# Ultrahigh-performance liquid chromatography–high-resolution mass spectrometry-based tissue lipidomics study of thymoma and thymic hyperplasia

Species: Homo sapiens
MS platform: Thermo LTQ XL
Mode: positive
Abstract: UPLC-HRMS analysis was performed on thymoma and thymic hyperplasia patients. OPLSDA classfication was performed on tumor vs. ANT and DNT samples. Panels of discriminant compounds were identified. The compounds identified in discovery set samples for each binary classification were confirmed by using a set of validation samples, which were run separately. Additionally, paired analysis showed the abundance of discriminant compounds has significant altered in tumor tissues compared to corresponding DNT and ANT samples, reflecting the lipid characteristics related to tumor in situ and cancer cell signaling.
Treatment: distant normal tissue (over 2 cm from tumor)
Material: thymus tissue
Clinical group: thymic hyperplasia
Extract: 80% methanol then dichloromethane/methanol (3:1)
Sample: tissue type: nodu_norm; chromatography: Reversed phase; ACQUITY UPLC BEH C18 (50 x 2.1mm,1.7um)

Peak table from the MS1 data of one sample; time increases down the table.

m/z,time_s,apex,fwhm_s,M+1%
384.336,138,5.6e3,30,-
684.560,138,5.5e3,9,30
187.047,139,4.4e3,20,-
151.096,139,3.4e3,16,-
485.466,140,3.2e3,19,-
410.318,141,2.6e4,9,17
181.102,141,4.4e3,13,-
429.390,141,3.7e3,19,-
138.091,141,3.5e3,29,-
109.076,143,9.0e3,124,-
452.383,143,5.0e3,36,-
144.982,143,4.2e3,76,-
104.107,145,2.9e4,293,-
640.534,145,5.2e3,8,31
528.497,145,4.8e3,23,25
516.424,146,7.7e3,10,28
384.336,146,6.8e3,17,-
429.393,146,6.3e3,15,-
110.060,146,5.7e3,17,-
457.399,147,3.1e3,18,-
125.107,148,3.2e4,314,-
457.435,150,1.2e4,38,-
410.471,150,1.1e4,15,25
352.357,150,9.1e3,9,16
137.046,150,6.2e3,42,-
596.508,150,4.5e3,8,33
118.122,150,3.2e3,40,-
116.081,154,5.4e3,54,-
475.356,154,2.7e3,12,-
198.295,155,6.1e3,7,-
429.394,155,4.9e3,20,-
429.351,155,3.0e3,12,-
312.326,156,1.7e4,8,14
647.643,156,4.5e3,9,-
340.321,156,3.3e3,10,-
360.323,157,9.7e3,7,-
697.655,157,3.0e3,8,-
422.294,158,9.9e3,9,25
198.291,158,7.9e3,12,-
514.367,158,6.9e3,8,23
552.482,158,5.1e3,8,-
588.289,158,4.1e3,9,-
500.424,158,3.6e3,10,-
190.106,158,2.9e3,23,-
200.161,159,4.7e3,11,-
429.369,159,3.1e3,3,-
273.494,159,2.7e3,44,-
213.018,160,2.8e3,44,-
429.415,161,6.5e3,13,-
338.329,161,3.2e3,13,-
141.138,161,3.0e3,62,-
398.344,161,3.0e3,9,-
209.096,162,3.5e3,28,-
161.071,164,3.6e3,13,-
385.339,164,2.6e3,23,-
354.373,165,2.7e4,10,16
141.113,165,5.4e3,8,-
429.363,166,3.3e3,23,-
508.455,166,2.8e3,10,-
158.118,167,3.0e3,23,-
429.368,168,3.2e3,14,-
218.060,169,5.5e3,62,-
642.435,170,1.1e4,9,39
670.466,171,1.4e4,13,39
384.335,173,7.1e3,36,-
145.018,173,3.2e3,13,-
424.332,175,7.1e3,9,-
231.116,176,5.1e3,53,-
338.335,176,3.7e3,7,-
468.476,176,3.4e3,8,-
698.497,177,8.1e3,10,52
115.123,178,3.8e4,153,3
194.060,178,5.6e3,50,-
200.168,178,4.1e3,13,-
384.328,178,3.3e3,34,-
275.278,179,3.1e3,13,-
384.323,179,3.0e3,39,-
340.357,180,2.2e4,8,13
516.424,180,6.2e3,12,35
488.393,180,4.9e3,10,-
385.341,180,3.2e3,46,-
166.086,182,3.4e3,8,-
198.293,186,6.0e3,18,-
429.377,187,5.6e3,7,-
145.017,187,3.6e3,35,-
274.018,187,2.9e3,22,-
338.332,188,4.3e3,21,-
429.368,188,3.5e3,10,-
384.366,190,3.5e3,41,-
429.372,191,3.8e3,12,-
238.144,192,2.7e4,320,-
600.554,192,2.6e3,10,-
570.442,193,6.8e3,13,37
508.434,193,4.8e3,9,33
536.502,195,7.4e3,31,33
231.971,195,6.6e3,129,-
200.164,195,4.8e3,10,-
429.415,196,9.2e3,27,-
384.337,196,9.1e3,9,-
612.162,198,1.3e4,13,39
